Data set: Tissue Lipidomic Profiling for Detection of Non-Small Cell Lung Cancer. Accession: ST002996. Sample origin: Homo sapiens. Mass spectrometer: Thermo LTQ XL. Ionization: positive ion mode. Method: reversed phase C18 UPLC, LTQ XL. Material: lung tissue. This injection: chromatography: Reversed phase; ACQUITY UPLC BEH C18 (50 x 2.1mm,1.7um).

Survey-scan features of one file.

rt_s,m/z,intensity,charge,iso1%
671,791.5333,7.3e3,-,-
671,232.1528,5.6e3,-,-
671,54.0971,3.4e3,-,-
674,882.6007,5.4e4,1,43
674,794.5636,4.8e4,1,49
674,125.9852,1.5e4,-,-
674,838.6270,9.8e3,-,-
674,768.5921,7.9e3,-,-
674,758.6017,4.6e3,-,-
676,764.5393,8.4e3,-,-
676,406.3320,7.5e3,-,-
676,1230.0156,7.1e3,-,-
676,171.1500,7.0e3,-,-
678,820.6160,1.6e4,1,52
683,816.5685,2.3e4,1,61
685,385.3483,5.0e4,-,-
685,822.6311,2.6e4,1,45
685,790.5859,1.4e4,-,-
685,538.5150,6.6e3,-,-
685,246.1688,6.1e3,-,-
685,100.0746,5.1e3,-,-
685,118.1217,4.7e3,-,-
685,318.2979,4.3e3,-,-
687,87.9525,4.8e4,-,-
687,812.5340,1.4e4,1,56
687,54.1027,7.1e3,-,-
687,54.1082,5.3e3,-,-
689,740.5523,1.1e4,-,-
689,59.0612,5.6e3,-,-
689,60.4556,5.0e3,-,-
692,79.9540,4.9e4,-,-
692,552.5308,3.2e4,1,30
692,197.4306,2.5e4,-,-
692,812.5464,1.2e4,-,-
692,199.3271,1.1e4,-,-
692,1229.9660,1.0e4,-,-
692,196.1167,6.4e3,-,-
694,793.5627,2.5e4,-,-
694,59.0590,1.8e4,-,-
694,197.3574,6.5e3,-,-
694,187.1252,6.5e3,-,-
694,137.0448,6.0e3,-,-
694,65.4653,5.4e3,-,-
696,199.3216,2.3e4,-,-
696,54.1043,8.7e3,-,-
696,180.0796,8.6e3,-,-
696,605.5291,8.2e3,-,-
696,54.0980,5.9e3,-,-
696,183.1006,4.4e3,-,-
698,82.7331,4.2e4,-,-
698,836.6102,2.4e4,1,65
698,151.0961,1.5e4,-,-
698,273.4926,1.5e4,-,-
698,279.1617,1.2e4,-,-
698,78.9631,5.7e3,-,-
698,54.1107,5.6e3,-,-
698,69.6369,4.7e3,-,-
698,294.5751,3.8e3,-,-
698,80.8210,3.4e3,-,-
701,83.1771,3.8e4,-,-
701,83.6186,3.1e4,-,-
701,53.5526,7.6e3,-,-
701,766.5665,7.4e3,-,-
701,474.3063,7.1e3,-,-
703,770.5992,1.8e4,1,69
703,332.1472,1.8e4,-,-
703,522.5921,9.4e3,-,-
703,90.4032,9.1e3,-,-
703,136.0608,8.2e3,-,-
703,386.3513,5.8e3,-,-
703,839.6300,4.8e3,-,-
703,385.3791,4.7e3,-,-
703,104.1141,3.9e3,-,-
705,82.7293,5.2e4,-,-
705,745.6159,5.2e4,-,-
705,151.0955,2.0e4,-,-
705,800.6117,1.2e4,1,44
705,76.0384,1.2e4,-,-
705,836.6198,1.1e4,-,-
705,804.5701,9.2e3,-,-
705,186.0449,7.3e3,-,-
707,794.5855,5.5e4,1,40
707,778.5703,3.2e4,1,51
707,834.5942,9.9e3,-,-
707,766.5299,7.4e3,-,-
707,829.6865,6.4e3,-,-
710,199.3232,1.9e4,-,-
710,197.3530,6.4e3,-,-
710,326.2671,5.2e3,-,-
710,726.5379,4.8e3,-,-
710,1142.2999,4.2e3,-,-
712,797.6468,1.5e4,1,52
712,86.0677,1.0e4,-,-
712,770.6118,6.5e3,-,-
712,304.2983,4.1e3,-,-
714,197.4377,2.1e4,-,-
714,838.6283,1.1e4,-,-
714,429.8846,7.8e3,-,-
714,68.7819,3.6e3,-,-
714,116.0696,3.5e3,-,-
716,720.6237,7.2e3,-,-
716,824.6121,6.6e3,-,-
716,967.2364,6.1e3,-,-
716,423.0194,5.6e3,-,-
716,639.5008,5.3e3,-,-
716,452.2931,4.6e3,-,-
716,88.5880,2.7e3,-,-
719,634.5360,4.6e4,1,29
719,80.1780,3.3e4,-,-
719,742.5668,2.5e4,1,39
719,746.5695,8.8e3,1,40
719,769.5975,6.4e3,-,-
719,199.3160,4.0e3,-,-
719,158.1165,3.1e3,-,-
721,83.0687,3.9e4,-,-
721,720.5582,8.9e3,-,-
721,661.5635,8.4e3,-,-
721,746.6480,6.2e3,-,-
721,167.0137,6.0e3,-,-
721,197.1160,5.4e3,-,-
721,749.6204,5.3e3,-,-
721,153.1012,3.9e3,-,-
721,97.0750,3.3e3,-,-
721,199.3378,2.4e3,-,-
723,768.5821,3.0e4,1,56
723,639.4902,1.1e4,1,31
723,256.1746,8.4e3,-,-
723,193.9726,7.5e3,-,-
723,430.2801,6.3e3,-,-
723,596.6019,6.2e3,-,-
723,388.3918,4.8e3,-,-
723,104.1060,4.7e3,-,-
723,392.7780,4.0e3,-,-
726,829.6737,1.4e4,1,50
726,239.1479,4.9e3,-,-
726,197.5154,4.1e3,-,-
726,60.0564,4.1e3,-,-
726,584.5232,3.1e3,-,-
726,111.0548,2.4e3,-,-
728,660.5514,3.3e4,1,45
728,596.5923,1.7e4,-,-
728,822.6305,6.4e3,1,81
728,246.1689,4.6e3,-,-
728,286.2362,3.6e3,-,-
728,83.0749,3.6e3,-,-
730,754.5693,2.1e4,1,47
730,665.5075,1.1e4,1,54
730,152.9461,4.2e3,-,-
730,122.0802,2.9e3,-,-
732,772.6166,5.3e4,1,49
732,332.1507,5.8e3,-,-
732,413.2675,4.8e3,-,-
732,288.9202,4.2e3,-,-
732,452.2954,4.2e3,-,-
732,421.0282,4.0e3,-,-
732,116.1060,3.7e3,-,-
732,780.5852,3.6e3,-,-
732,69.6369,2.9e3,-,-
732,589.4763,2.9e3,-,-
732,333.1515,2.6e3,-,-
732,382.3289,2.5e3,-,-
735,90.9757,2.4e4,-,-
735,151.0956,2.1e4,-,-
735,105.0414,2.0e4,-,-
735,428.3810,9.4e3,-,-
735,213.0035,8.3e3,-,-
735,301.1392,7.8e3,-,-
735,413.2629,7.6e3,-,-
735,1229.9813,3.5e3,-,-
737,168.1221,3.0e4,-,-
737,770.6006,1.1e4,-,-
737,130.1594,5.1e3,-,-
737,110.0591,4.4e3,-,-
737,116.0809,3.8e3,-,-
737,771.6154,3.7e3,-,-
737,429.4024,3.6e3,-,-
737,242.1739,3.3e3,-,-
737,215.1263,2.4e3,-,-
739,407.3294,1.2e4,-,-
739,220.9333,6.8e3,-,-
742,818.5974,4.4e3,-,-
742,428.3875,4.1e3,-,-
744,158.9631,5.0e3,-,-
746,794.5645,1.3e4,1,42
749,779.5837,5.6e3,-,-
749,384.3551,5.4e3,-,-
749,102.0890,4.6e3,-,-
749,775.6251,4.1e3,-,-
751,676.5227,2.0e4,1,50
751,800.6212,1.0e4,-,-
751,848.6475,7.2e3,-,-
751,827.6592,5.0e3,-,-
751,232.1532,3.6e3,-,-
751,60.4543,3.2e3,-,-
753,800.6100,1.4e4,1,69
753,732.5845,1.0e4,-,-
753,186.0451,5.2e3,-,-
753,725.5242,5.1e3,-,-
753,116.0697,5.0e3,-,-
753,550.5520,4.4e3,-,-
